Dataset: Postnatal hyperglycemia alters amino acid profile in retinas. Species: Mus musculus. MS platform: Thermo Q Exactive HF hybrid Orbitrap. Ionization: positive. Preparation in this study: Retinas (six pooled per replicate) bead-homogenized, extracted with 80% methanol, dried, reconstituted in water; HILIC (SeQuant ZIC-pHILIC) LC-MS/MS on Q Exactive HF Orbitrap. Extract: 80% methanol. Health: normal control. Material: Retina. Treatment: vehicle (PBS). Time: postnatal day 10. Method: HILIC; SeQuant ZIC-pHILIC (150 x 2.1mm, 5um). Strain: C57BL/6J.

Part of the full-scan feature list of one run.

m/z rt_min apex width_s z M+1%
325.153 6.48 7.9e4 16 - -
240.084 6.48 7.1e4 19 - -
339.141 6.48 4.0e4 11 - -
355.074 6.48 3.9e4 17 - -
374.999 6.48 3.8e4 11 - -
289.040 6.50 2.9e5 17 - -
200.091 6.50 1.4e5 23 - -
189.123 6.50 1.0e5 23 - -
255.145 6.50 1.0e5 27 - -
85.029 6.50 7.5e4 20 - -
380.117 6.50 5.2e4 12 - -
617.072 6.50 4.0e4 11 - -
114.045 6.52 4.6e5 7 1 3
114.089 6.52 3.7e5 19 1 6
218.198 6.52 8.1e4 23 1 19
212.040 6.52 6.3e4 16 - -
100.040 6.52 3.8e4 20 - -
226.082 6.55 3.3e5 16 1 11
456.066 6.55 2.2e5 12 1 16
193.094 6.55 2.1e5 22 - -
215.048 6.55 1.4e5 19 1 12
192.105 6.55 8.2e4 19 - -
186.112 6.55 3.5e4 18 - -
188.037 6.57 2.5e5 18 1 7
256.027 6.57 1.5e5 19 - -
250.050 6.57 1.4e5 19 - -
248.064 6.57 1.4e5 15 - -
273.053 6.57 1.3e5 19 1 10
295.035 6.57 8.2e4 16 - -
175.107 6.57 6.5e4 13 - -
211.105 6.57 5.9e4 19 - -
212.152 6.57 5.2e4 15 - -
111.092 6.57 4.5e4 12 - -
198.043 6.57 4.3e4 16 - -
213.093 6.57 4.0e4 17 - -
595.110 6.57 3.9e4 16 - -
283.140 6.57 3.8e4 28 - -
315.158 6.57 3.6e4 18 - -
326.145 6.59 3.2e5 19 - -
478.146 6.59 2.9e5 19 1 20
114.092 6.59 1.9e5 92 - -
158.081 6.59 1.6e5 21 - -
371.032 6.59 1.1e5 16 - -
489.146 6.59 9.7e4 11 - -
322.102 6.59 9.6e4 13 - -
468.065 6.59 8.4e4 12 - -
486.076 6.59 6.4e4 12 - -
203.034 6.59 5.9e4 13 - -
317.017 6.59 4.8e4 13 - -
182.048 6.59 4.1e4 34 - -
144.102 6.59 4.0e4 23 - -
137.074 6.63 3.9e5 6 - -
511.128 6.63 2.4e5 15 1 20
533.110 6.63 2.0e5 15 - -
174.076 6.63 9.8e4 19 - -
320.096 6.63 8.4e4 16 - -
154.061 6.63 8.3e4 14 - -
141.096 6.63 7.0e4 12 - -
449.009 6.63 6.3e4 16 - -
105.074 6.63 4.9e4 139 - -
96.008 6.63 4.9e4 12 - -
72.081 6.63 4.7e4 103 - -
202.014 6.63 4.1e4 15 - -
113.056 6.63 4.1e4 14 - -
561.087 6.63 3.7e4 12 - -
192.068 6.66 2.8e5 17 1 9
318.191 6.66 2.7e5 23 - -
250.104 6.66 1.4e5 12 - -
136.087 6.66 5.7e4 17 - -
214.050 6.66 5.4e4 11 - -
777.179 6.66 5.0e4 13 - -
156.065 6.66 4.0e4 17 - -
217.118 6.66 3.8e4 20 - -
158.117 6.68 4.7e5 19 1 9
124.087 6.68 1.9e5 23 - -
214.064 6.68 1.6e5 21 - -
194.084 6.68 1.1e5 33 - -
172.116 6.68 8.3e4 114 - -
212.038 6.68 8.2e4 28 - -
410.155 6.68 7.6e4 12 - -
70.066 6.68 7.3e4 15 - -
519.113 6.68 6.7e4 14 - -
327.149 6.68 5.2e4 21 - -
346.131 6.68 5.1e4 14 - -
269.074 6.68 4.6e4 9 - -
194.103 6.68 4.1e4 19 - -
72.045 6.68 4.1e4 18 - -
244.063 6.70 5.7e4 11 - -
188.031 6.70 4.0e4 11 - -
107.049 6.72 2.0e5 17 - -
454.119 6.72 1.7e5 12 1 20
413.123 6.72 1.1e5 19 - -
210.050 6.72 9.8e4 12 - -
152.037 6.72 8.2e4 18 - -
188.068 6.72 5.2e4 12 - -
404.217 6.72 4.2e4 11 - -
118.065 6.75 4.6e5 14 1 7
144.081 6.75 3.1e5 15 - -
276.180 6.75 2.9e5 20 1 19
131.049 6.75 2.5e5 17 - -
